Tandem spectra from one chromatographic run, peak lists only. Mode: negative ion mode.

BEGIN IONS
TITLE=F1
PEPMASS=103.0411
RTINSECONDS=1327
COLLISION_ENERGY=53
57.0344 67
59.0135 61
73.0297 78
103.0413 100
END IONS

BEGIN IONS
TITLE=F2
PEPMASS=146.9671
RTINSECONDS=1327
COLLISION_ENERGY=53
61.9883 100
87.9258 5
89.0255 8
END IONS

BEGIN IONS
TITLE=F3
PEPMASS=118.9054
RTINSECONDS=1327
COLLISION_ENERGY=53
50.6340 69
56.1762 73
64.3343 100
76.3027 84
97.5213 88
109.0248 89
END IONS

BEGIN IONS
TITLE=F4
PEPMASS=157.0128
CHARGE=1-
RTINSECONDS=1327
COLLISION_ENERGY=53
54.5173 11
56.3140 10
66.7004 11
70.8624 12
80.5576 11
82.3298 11
88.2961 11
89.0251 100
89.3041 12
115.2226 12
END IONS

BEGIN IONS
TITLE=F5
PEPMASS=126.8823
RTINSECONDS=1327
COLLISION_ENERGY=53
50.9719 27
56.0719 30
82.9464 100
126.8825 47
END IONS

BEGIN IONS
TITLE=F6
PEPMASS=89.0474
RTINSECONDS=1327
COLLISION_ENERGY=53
71.0140 100
87.0093 69
END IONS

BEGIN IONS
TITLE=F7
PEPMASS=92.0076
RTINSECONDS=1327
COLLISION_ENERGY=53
56.5677 77
56.8781 77
74.4720 82
77.3419 100
82.3610 89
END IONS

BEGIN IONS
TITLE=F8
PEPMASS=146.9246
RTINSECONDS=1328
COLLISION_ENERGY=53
61.9883 100
89.0252 8
END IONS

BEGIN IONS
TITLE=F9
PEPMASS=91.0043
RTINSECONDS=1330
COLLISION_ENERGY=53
52.6458 100
53.6688 96
60.3883 79
84.4346 96
END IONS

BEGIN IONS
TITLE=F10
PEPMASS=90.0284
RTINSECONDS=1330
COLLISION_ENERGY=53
51.0536 3
51.4226 3
52.5399 4
67.3285 4
90.0285 100
END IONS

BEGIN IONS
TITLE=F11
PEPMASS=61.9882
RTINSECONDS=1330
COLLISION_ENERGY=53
61.9884 100
END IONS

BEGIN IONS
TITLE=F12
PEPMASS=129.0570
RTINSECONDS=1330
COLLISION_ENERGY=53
51.3275 36
59.0535 38
61.5162 39
61.5487 42
76.6051 43
77.0921 43
84.9438 100
104.1994 44
104.5149 45
END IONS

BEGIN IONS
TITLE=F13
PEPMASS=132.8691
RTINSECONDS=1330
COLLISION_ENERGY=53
57.1816 8
59.6572 9
68.1247 9
76.1368 10
82.4758 10
92.1746 10
101.5051 10
125.2048 11
130.2404 10
132.8691 100
END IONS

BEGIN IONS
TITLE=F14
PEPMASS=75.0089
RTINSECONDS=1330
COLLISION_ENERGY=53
68.2581 10
75.0090 100
END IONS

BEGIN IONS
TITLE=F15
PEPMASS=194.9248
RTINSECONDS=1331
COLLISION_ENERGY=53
52.9912 96
53.1567 80
56.6276 84
62.5651 83
77.1484 100
157.2329 93
169.9474 92
181.4290 92
END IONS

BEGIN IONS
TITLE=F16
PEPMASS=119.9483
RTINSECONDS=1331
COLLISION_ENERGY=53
54.2327 21
57.6847 20
61.9883 100
64.7318 19
65.0764 21
END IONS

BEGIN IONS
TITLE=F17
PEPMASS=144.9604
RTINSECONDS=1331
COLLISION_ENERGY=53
54.5157 73
79.4175 100
90.5928 78
END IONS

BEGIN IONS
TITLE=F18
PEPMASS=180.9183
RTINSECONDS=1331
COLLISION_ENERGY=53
57.1944 65
65.4413 100
71.7614 93
79.1308 72
85.5367 83
98.3674 85
149.7123 93
END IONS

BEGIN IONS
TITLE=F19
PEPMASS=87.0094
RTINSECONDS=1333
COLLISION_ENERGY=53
55.2905 25
61.5046 23
69.2361 27
78.8563 31
87.0096 100
END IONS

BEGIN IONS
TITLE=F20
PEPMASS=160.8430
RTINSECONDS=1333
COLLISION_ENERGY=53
69.9670 20
86.1075 25
123.0954 25
160.8437 100
END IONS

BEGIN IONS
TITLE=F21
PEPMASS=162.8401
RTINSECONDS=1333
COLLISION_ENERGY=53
53.9129 12
75.9945 14
85.0206 14
162.8403 100
END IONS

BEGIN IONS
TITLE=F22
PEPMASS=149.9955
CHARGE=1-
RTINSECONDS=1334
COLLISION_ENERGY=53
59.8517 56
63.4000 75
67.1193 62
73.2319 63
80.4887 58
91.9736 100
140.5638 72
END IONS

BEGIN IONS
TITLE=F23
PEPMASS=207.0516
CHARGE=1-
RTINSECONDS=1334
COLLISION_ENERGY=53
53.6166 86
80.6498 92
96.1183 89
179.5749 100
END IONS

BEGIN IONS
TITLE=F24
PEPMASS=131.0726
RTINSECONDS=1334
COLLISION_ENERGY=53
85.0666 83
87.0456 72
91.9753 100
131.0725 86
END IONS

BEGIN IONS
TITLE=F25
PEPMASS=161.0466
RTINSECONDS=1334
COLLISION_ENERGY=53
56.3426 84
59.2986 75
59.7442 79
71.4464 89
72.0515 100
73.0297 89
86.2280 93
96.2901 91
100.5784 95
110.8326 91
149.7662 100
END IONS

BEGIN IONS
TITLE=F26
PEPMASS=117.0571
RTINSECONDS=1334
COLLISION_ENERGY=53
71.0504 48
73.0296 50
99.9268 100
END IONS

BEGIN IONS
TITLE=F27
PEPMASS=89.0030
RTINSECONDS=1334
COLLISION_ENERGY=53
71.0140 100
87.0094 62
END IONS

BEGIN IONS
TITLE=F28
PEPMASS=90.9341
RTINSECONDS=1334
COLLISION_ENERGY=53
51.3670 62
52.9629 57
72.7129 61
86.6181 63
89.3730 64
90.9347 100
END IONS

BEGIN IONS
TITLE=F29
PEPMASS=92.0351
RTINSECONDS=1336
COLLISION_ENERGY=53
57.3369 7
75.4166 7
76.9363 6
78.9421 7
84.3106 7
92.0352 100
END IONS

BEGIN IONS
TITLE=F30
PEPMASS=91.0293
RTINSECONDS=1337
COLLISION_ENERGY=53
55.0785 26
65.9425 28
91.0295 100
END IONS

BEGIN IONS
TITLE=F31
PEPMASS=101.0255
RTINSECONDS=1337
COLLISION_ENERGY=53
50.9880 71
59.0137 100
73.0298 87
END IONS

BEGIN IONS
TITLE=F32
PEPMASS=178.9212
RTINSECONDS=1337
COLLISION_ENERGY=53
50.8852 82
84.2842 80
90.4852 87
98.9324 83
103.6061 84
113.8408 90
129.8091 100
END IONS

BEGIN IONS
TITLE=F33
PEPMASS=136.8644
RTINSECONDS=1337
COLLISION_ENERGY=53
53.0446 23
55.0637 21
93.0354 100
136.8642 69
END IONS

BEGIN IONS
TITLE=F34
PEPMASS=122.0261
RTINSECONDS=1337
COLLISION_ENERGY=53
61.9882 57
85.8872 45
94.0307 100
122.0264 76
END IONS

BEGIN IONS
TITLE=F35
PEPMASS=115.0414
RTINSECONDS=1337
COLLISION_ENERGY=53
51.6649 84
52.1022 84
52.6598 76
53.9966 87
55.5927 82
77.9943 88
81.7983 100
END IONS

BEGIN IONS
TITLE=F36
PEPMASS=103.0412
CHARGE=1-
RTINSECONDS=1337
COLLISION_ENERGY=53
80.1262 79
84.6516 100
END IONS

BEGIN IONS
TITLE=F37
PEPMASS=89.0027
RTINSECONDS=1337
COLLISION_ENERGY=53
71.0139 100
87.0094 53
END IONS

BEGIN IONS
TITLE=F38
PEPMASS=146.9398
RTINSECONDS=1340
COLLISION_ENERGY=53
61.9883 100
83.9867 4
87.9261 6
102.9501 8
133.1672 5
END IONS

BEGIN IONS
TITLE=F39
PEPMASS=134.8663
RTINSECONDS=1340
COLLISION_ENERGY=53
55.1935 11
56.4110 12
63.1954 12
90.1410 15
115.9715 13
134.8667 100
END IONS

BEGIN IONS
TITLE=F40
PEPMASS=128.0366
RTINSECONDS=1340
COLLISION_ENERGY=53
50.5211 67
51.5164 71
93.1320 84
113.7848 100
END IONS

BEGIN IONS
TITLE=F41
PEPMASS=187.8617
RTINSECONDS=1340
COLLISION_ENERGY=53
63.3456 64
85.5021 63
109.1202 77
141.8695 100
END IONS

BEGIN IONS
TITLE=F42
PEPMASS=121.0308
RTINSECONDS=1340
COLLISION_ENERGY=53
72.0798 25
84.1211 23
101.9146 25
102.9430 23
121.0308 100
END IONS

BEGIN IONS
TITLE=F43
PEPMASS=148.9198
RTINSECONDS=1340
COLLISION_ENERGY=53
54.9922 67
57.7980 76
66.5942 84
70.3087 89
76.5901 97
89.0254 95
121.5462 100
END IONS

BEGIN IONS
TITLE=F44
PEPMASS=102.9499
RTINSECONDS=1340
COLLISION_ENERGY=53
57.0344 62
59.0138 100
73.0297 73
79.9861 36
END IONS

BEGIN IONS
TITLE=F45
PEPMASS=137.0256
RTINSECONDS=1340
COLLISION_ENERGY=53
52.3736 19
58.6390 18
69.0689 19
93.0354 100
END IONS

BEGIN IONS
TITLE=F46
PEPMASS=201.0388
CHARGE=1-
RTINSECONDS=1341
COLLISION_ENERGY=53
54.5218 22
57.6353 24
57.6658 24
89.0254 100
171.5402 30
END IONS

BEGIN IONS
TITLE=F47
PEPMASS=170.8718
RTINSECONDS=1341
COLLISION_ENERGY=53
50.8355 72
61.7770 94
65.0193 84
107.4558 100
130.7619 92
141.4138 93
145.6607 97
147.7823 92
155.9615 99
157.7616 84
END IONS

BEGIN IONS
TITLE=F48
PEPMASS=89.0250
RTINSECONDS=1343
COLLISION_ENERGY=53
71.0140 2
87.0093 2
89.0251 100
END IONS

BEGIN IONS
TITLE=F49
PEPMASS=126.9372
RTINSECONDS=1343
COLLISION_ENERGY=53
65.9798 51
72.7016 63
78.4317 50
82.9465 100
END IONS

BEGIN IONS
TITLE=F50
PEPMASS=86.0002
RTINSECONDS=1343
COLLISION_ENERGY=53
52.5362 31
55.6486 30
57.5417 33
61.7349 32
63.2758 44
86.0003 100
END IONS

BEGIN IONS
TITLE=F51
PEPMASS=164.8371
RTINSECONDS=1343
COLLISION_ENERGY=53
56.0602 85
59.6899 78
63.9399 74
135.3076 100
END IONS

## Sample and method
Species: Rattus norvegicus
Mass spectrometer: Thermo Q Exactive Orbitrap
Treatment: fluoxetine
Material: serum
Time: 3 weeks treatment
Health: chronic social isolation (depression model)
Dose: 15 mg/kg/day
Sample: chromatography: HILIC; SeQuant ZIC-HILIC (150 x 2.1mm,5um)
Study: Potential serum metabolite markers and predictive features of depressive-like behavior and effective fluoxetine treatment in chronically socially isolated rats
